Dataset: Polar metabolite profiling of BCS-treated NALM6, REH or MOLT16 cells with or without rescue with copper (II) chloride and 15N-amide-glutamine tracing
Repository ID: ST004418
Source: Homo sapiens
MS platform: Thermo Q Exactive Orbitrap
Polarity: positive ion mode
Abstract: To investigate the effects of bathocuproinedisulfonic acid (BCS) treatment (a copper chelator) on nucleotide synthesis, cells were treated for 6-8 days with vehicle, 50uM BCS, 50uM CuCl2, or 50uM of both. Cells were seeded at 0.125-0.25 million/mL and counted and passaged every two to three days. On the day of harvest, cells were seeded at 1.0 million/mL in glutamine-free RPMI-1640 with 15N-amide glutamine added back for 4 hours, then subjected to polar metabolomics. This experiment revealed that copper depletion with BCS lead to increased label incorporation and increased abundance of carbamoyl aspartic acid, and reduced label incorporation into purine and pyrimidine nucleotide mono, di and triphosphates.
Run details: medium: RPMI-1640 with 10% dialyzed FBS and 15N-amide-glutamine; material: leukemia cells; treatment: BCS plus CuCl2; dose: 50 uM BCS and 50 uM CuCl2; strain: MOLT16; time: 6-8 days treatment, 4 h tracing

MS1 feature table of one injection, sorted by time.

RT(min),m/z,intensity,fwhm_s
5.49,414.226,1.6e5,29
5.49,430.000,1.3e5,110
5.49,90.220,9.0e4,42
5.49,196.108,9.0e4,7
5.49,267.097,7.1e4,19
5.52,247.092,3.1e5,26
5.52,229.082,1.7e5,51
5.52,200.184,1.3e5,168
5.52,581.009,1.0e5,42
5.52,185.056,7.3e4,17
5.54,181.061,1.1e5,10
5.54,610.980,9.3e4,28
5.54,180.125,8.6e4,9
5.54,177.066,7.7e4,13
5.54,271.093,6.4e4,13
5.56,241.064,7.9e5,9
5.56,73.076,6.7e5,6
5.56,225.069,3.7e5,16
5.56,294.053,3.5e5,12
5.56,184.007,2.8e5,22
5.56,612.996,1.9e5,25
5.56,102.128,1.8e5,19
5.56,424.026,1.3e5,55
5.56,298.048,1.1e5,30
5.56,200.002,1.1e5,17
5.56,150.055,9.4e4,13
5.56,321.064,9.4e4,13
5.56,429.015,8.5e4,12
5.56,381.991,7.9e4,28
5.59,810.005,2.7e5,14
5.59,396.978,1.9e5,16
5.59,352.017,1.5e5,13
5.59,227.066,7.7e4,6
5.61,814.970,2.1e5,77
5.61,667.009,1.4e5,14
5.61,414.222,1.3e5,9
5.61,455.032,1.2e5,19
5.61,380.983,1.2e5,36
5.61,398.010,1.1e5,48
5.61,377.984,9.7e4,19
5.61,266.088,9.6e4,36
5.61,272.076,6.0e4,13
5.64,285.107,2.1e5,35
5.64,199.984,1.1e5,28
5.64,403.004,9.9e4,19
5.66,413.959,1.8e5,14
5.66,286.055,1.7e5,16
5.66,244.081,7.3e4,19
5.68,158.045,7.3e5,22
5.68,154.098,5.9e5,6
5.68,294.054,4.8e5,6
5.68,127.087,4.6e5,6
5.68,336.022,3.8e5,126
5.68,418.008,3.0e5,32
5.68,267.043,2.8e5,9
5.68,102.066,2.8e5,7
5.68,168.113,2.7e5,13
5.68,204.124,2.5e5,32
5.68,382.999,2.0e5,23
5.68,307.048,1.7e5,35
5.68,167.155,1.6e5,7
5.68,415.037,1.6e5,54
5.68,413.781,1.4e5,14
5.68,116.071,1.2e5,65
5.68,362.973,1.1e5,64
5.68,163.072,1.1e5,17
5.68,156.113,1.1e5,10
5.68,121.076,1.0e5,17
5.68,320.022,9.9e4,36
5.68,406.015,8.5e4,23
5.68,130.086,7.6e4,14
5.68,733.000,7.3e4,16
5.68,284.294,6.3e4,7
5.71,361.123,1.5e5,39
5.71,286.091,1.2e5,54
5.71,178.050,9.3e4,20
5.73,215.066,7.3e5,23
5.73,345.085,1.1e5,12
5.73,142.123,6.9e4,16
5.76,271.038,8.2e5,20
5.76,353.115,4.0e5,16
5.76,398.976,2.9e5,16
5.76,108.044,2.7e5,23
5.76,132.096,1.5e5,17
5.76,200.056,9.2e4,28
5.76,96.044,5.9e4,13
5.78,431.092,4.6e5,15
5.78,697.016,2.2e5,20
5.78,304.065,2.2e5,29
5.78,242.066,1.1e5,23
5.78,305.097,1.0e5,20
5.78,103.956,8.2e4,32
5.78,241.082,7.1e4,6
5.78,181.061,6.9e4,15
5.81,173.056,1.9e5,32
5.81,124.082,1.8e5,29
5.81,140.034,1.2e5,57
5.81,526.023,1.2e5,10
5.81,217.097,1.1e5,9
5.81,261.060,8.9e4,10
5.81,286.074,7.9e4,9
5.81,733.554,7.7e4,38
5.83,147.092,1.2e5,42
5.83,139.114,1.1e5,12
5.83,720.586,1.0e5,29
5.83,140.017,9.7e4,74
5.83,209.092,9.4e4,54
5.83,152.034,8.8e4,46
5.83,747.607,8.6e4,25
5.83,304.050,7.8e4,44
5.83,242.175,7.8e4,9
5.83,385.087,7.6e4,9
5.83,359.108,7.3e4,15
5.83,243.049,7.0e4,15
5.85,204.087,5.1e5,102
5.85,283.037,4.7e5,54
5.85,560.044,2.5e5,17
5.85,132.107,2.2e5,17
5.85,365.992,2.1e5,44
5.85,483.044,1.5e5,44
5.85,132.106,1.3e5,19
5.85,362.079,1.3e5,33
5.85,459.070,1.2e5,25
5.85,269.076,1.2e5,33
5.85,91.107,1.2e5,19
5.85,168.090,1.1e5,22
5.85,157.050,8.3e4,22
5.85,214.180,8.2e4,25
5.85,123.100,7.1e4,32
5.85,338.341,6.6e4,7
5.88,245.065,8.1e5,33
5.88,133.099,1.3e5,19
5.88,768.583,9.7e4,45
5.88,76.039,9.4e4,35
5.90,81.045,9.3e5,29
5.90,138.116,6.0e5,22
5.90,123.079,6.0e5,12
5.90,162.076,4.6e5,26
5.90,125.084,3.8e5,29
5.90,100.063,3.4e5,9
5.90,82.053,1.5e5,36
5.90,320.999,7.2e4,16
5.90,818.928,6.9e4,7
5.93,99.055,4.2e5,71
5.93,85.040,2.7e5,19
5.93,209.104,1.5e5,12
5.93,150.066,1.4e5,42
5.93,413.022,1.2e5,99
5.93,233.114,1.1e5,26
5.93,116.082,1.1e5,16
5.93,75.055,1.1e5,10
5.93,180.077,1.1e5,12
5.93,90.547,9.9e4,28
5.93,270.054,9.5e4,19
5.93,97.064,9.4e4,7
5.93,154.117,9.2e4,31
5.93,114.103,8.5e4,10
5.93,261.108,8.3e4,10
5.93,312.114,8.3e4,55
5.93,292.113,8.0e4,25
5.93,136.051,8.0e4,16
5.93,142.123,7.3e4,7
5.93,227.103,6.8e4,16
5.95,158.118,2.4e5,42
5.95,153.042,1.3e5,44
5.95,327.007,1.0e5,32
5.95,245.194,8.7e4,60
5.98,231.097,6.4e5,45
5.98,335.014,2.3e5,70
5.98,264.079,1.9e5,41
5.98,339.025,1.6e5,66
5.98,567.062,1.1e5,10
5.98,368.007,9.4e4,15
5.98,251.185,9.3e4,39
5.98,310.067,9.2e4,16
5.98,310.110,8.8e4,39
5.98,276.195,8.7e4,31
6.00,351.009,6.3e5,70
6.00,225.087,2.7e5,25
6.00,346.978,1.5e5,61
6.00,289.072,1.2e5,28
6.00,277.102,1.1e5,23
6.00,296.096,1.1e5,74
6.00,90.547,1.1e5,12
6.00,229.199,9.6e4,78
6.00,120.056,9.2e4,52
6.02,253.081,5.7e5,20
6.02,352.017,1.8e5,70
6.02,366.984,1.3e5,32
6.02,329.004,1.2e5,103
6.02,350.001,1.1e5,23
6.02,810.597,9.8e4,20
6.02,170.118,9.5e4,73
6.02,492.986,8.2e4,25
6.02,358.367,7.7e4,35
6.05,103.087,9.3e5,20
6.05,119.082,6.7e5,67
6.05,316.041,1.8e5,58
6.05,270.090,1.5e5,49
6.05,86.084,1.5e5,33
6.05,101.035,1.4e5,29
6.05,206.140,1.0e5,25
6.05,123.075,9.7e4,23
6.05,219.135,9.5e4,15
6.07,130.061,2.7e5,77
6.07,143.034,9.3e4,19
6.07,212.038,8.3e4,13
6.07,506.257,6.3e4,12
6.10,124.091,2.0e5,51
6.10,196.061,1.6e5,79
6.10,393.290,9.7e4,42
6.12,190.071,4.6e5,26
6.12,450.932,2.7e5,51
6.12,144.081,1.3e5,19
6.12,733.001,6.5e4,13
6.14,164.092,3.4e5,35
6.14,300.064,1.0e5,45
6.14,97.064,9.9e4,10
6.14,159.092,9.9e4,15
6.14,719.574,6.9e4,23
6.17,146.060,1.9e5,22
6.17,299.122,1.1e5,20
6.17,279.091,8.3e4,25
6.17,120.045,7.3e4,10
6.19,160.061,8.5e5,32
6.19,226.017,1.2e5,54
6.19,175.090,9.9e4,138
6.22,155.069,7.3e5,22
6.22,113.023,5.9e5,31
6.22,104.053,5.1e5,23
6.22,127.106,1.1e5,36
6.22,360.073,9.9e4,15
6.22,313.142,8.0e4,76
6.22,132.081,6.1e4,12
6.24,109.063,8.2e5,22
6.24,556.031,2.6e5,25
6.24,548.011,2.3e5,38
6.24,283.091,1.4e5,22
6.24,131.034,1.3e5,42
6.24,118.065,1.2e5,51
6.24,219.057,1.1e5,148
6.24,90.547,9.9e4,12
6.27,158.068,7.6e5,22
6.27,254.095,1.1e5,45
6.27,331.112,1.0e5,80
6.27,358.367,7.0e4,26
6.29,516.038,5.7e5,41
6.29,338.034,2.5e5,76
6.29,140.045,2.4e5,20
6.29,107.066,1.0e5,16
6.31,97.076,9.3e5,9
6.31,126.066,8.7e5,7
6.31,143.082,8.3e5,33
6.31,170.093,7.5e5,6
6.31,152.082,7.4e5,7
6.31,155.093,7.4e5,16
6.31,73.076,7.2e5,6
6.31,167.093,7.0e5,7
6.31,217.082,7.0e5,32
6.31,156.077,6.7e5,6
6.31,149.082,6.6e5,15
6.31,169.109,6.6e5,6
6.31,319.019,6.5e5,151
6.31,123.067,6.2e5,6
6.31,166.098,6.0e5,9
6.31,127.087,5.9e5,6
6.31,128.082,5.9e5,17
6.31,193.109,5.8e5,6
6.31,165.077,5.8e5,7
6.31,256.056,5.7e5,6
6.31,181.109,5.4e5,9
6.31,191.067,5.1e5,6
6.31,168.077,4.9e5,6
6.31,183.088,4.8e5,12
6.31,161.092,4.8e5,6
6.31,197.104,4.7e5,6
6.31,164.082,4.6e5,6
6.31,191.093,4.6e5,6
6.31,194.104,4.6e5,7
6.31,209.103,4.5e5,6
6.31,276.070,4.5e5,55
6.31,142.061,4.5e5,6
6.31,195.088,4.3e5,6
6.31,184.108,4.3e5,6
6.31,115.087,4.2e5,33
6.31,182.093,4.2e5,6
6.31,117.066,4.2e5,10
6.31,124.051,4.2e5,7
6.31,175.098,4.1e5,7
6.31,185.056,4.0e5,9
6.31,294.081,3.9e5,6
6.31,221.113,3.8e5,6
6.31,145.097,3.8e5,6
6.31,295.048,3.8e5,7
6.31,177.114,3.7e5,12
6.31,176.093,3.7e5,41
6.31,134.071,3.6e5,6
6.31,161.082,3.6e5,19
6.31,158.093,3.6e5,7
6.31,168.113,3.6e5,6
6.31,202.109,3.5e5,6
6.31,207.124,3.5e5,10
6.31,102.066,3.5e5,6
6.31,208.119,3.4e5,6
6.31,239.148,3.3e5,89
6.31,141.077,3.3e5,15
6.31,148.087,3.2e5,6
6.31,211.119,3.1e5,6
6.31,139.087,3.1e5,9
6.31,150.066,3.1e5,7
6.31,178.098,3.0e5,6
6.31,169.072,3.0e5,7
6.31,153.066,3.0e5,15
6.31,72.044,2.9e5,49
6.31,294.053,2.9e5,7
6.31,183.077,2.8e5,10
6.31,138.076,2.8e5,41
6.31,232.119,2.7e5,9
6.31,196.109,2.7e5,6
6.31,137.045,2.7e5,23
6.31,147.077,2.6e5,7
6.31,180.114,2.6e5,7
6.31,172.072,2.6e5,15
6.31,177.077,2.6e5,7
6.31,171.088,2.6e5,9
6.31,157.097,2.5e5,4
6.31,218.103,2.5e5,7
6.31,186.088,2.5e5,12
6.31,185.104,2.5e5,9
6.31,154.061,2.4e5,12
6.31,157.072,2.4e5,20
6.31,172.108,2.4e5,10
6.31,221.103,2.3e5,12
6.31,210.099,2.3e5,12
6.31,282.053,2.3e5,7
6.31,189.114,2.2e5,10
6.31,307.048,2.2e5,7
6.31,139.123,2.1e5,12
6.31,270.054,2.1e5,13
6.31,266.022,2.1e5,7
6.31,167.045,2.1e5,7
6.31,130.159,2.1e5,25
6.31,144.113,2.1e5,9
6.31,224.114,2.0e5,15
6.31,116.082,2.0e5,7
6.31,179.082,2.0e5,26
6.31,128.071,1.9e5,44
6.31,180.077,1.9e5,10
6.31,166.061,1.9e5,19
6.31,181.991,1.9e5,10
6.31,245.113,1.9e5,26
6.31,210.061,1.9e5,26
6.31,199.119,1.8e5,12
6.31,194.093,1.8e5,7
6.31,151.087,1.8e5,16
6.31,199.072,1.7e5,16
6.31,275.123,1.7e5,48
6.31,219.098,1.6e5,9
6.31,135.056,1.6e5,9
6.31,234.134,1.5e5,12
6.31,216.124,1.4e5,22
6.31,100.051,1.4e5,26
6.31,445.108,1.3e5,68
6.31,108.056,1.2e5,29
6.31,477.950,1.2e5,13
6.31,216.087,1.2e5,66
6.34,241.064,2.9e5,20
6.34,167.155,2.0e5,15
6.34,352.320,1.2e5,44
6.34,320.068,1.2e5,41
6.34,198.186,1.0e5,80
6.36,142.050,2.8e5,60
6.36,102.058,1.4e5,13
6.36,134.118,1.1e5,36
6.36,154.991,7.2e4,28
6.36,762.588,7.0e4,12
6.36,164.067,6.8e4,12
6.36,120.061,6.6e4,16
6.36,151.058,6.6e4,15
6.39,138.116,9.5e4,6
6.39,242.031,6.2e4,12
6.41,517.041,1.2e5,47
6.41,482.051,6.6e4,10
6.44,262.091,3.1e5,73
6.44,227.049,3.1e5,41
6.44,211.054,3.0e5,38
6.44,317.096,2.9e5,32
6.44,124.092,1.8e5,15
6.44,142.069,1.6e5,25
6.44,691.992,1.4e5,42
6.44,209.056,7.7e4,10
6.44,310.110,7.7e4,39
6.44,196.043,7.3e4,10
6.46,319.064,6.4e5,45
6.46,124.083,2.2e5,41
6.46,82.053,1.2e5,28
6.46,90.547,1.2e5,20
6.48,169.145,9.4e4,17
6.48,194.045,7.9e4,37
6.48,312.114,6.8e4,17
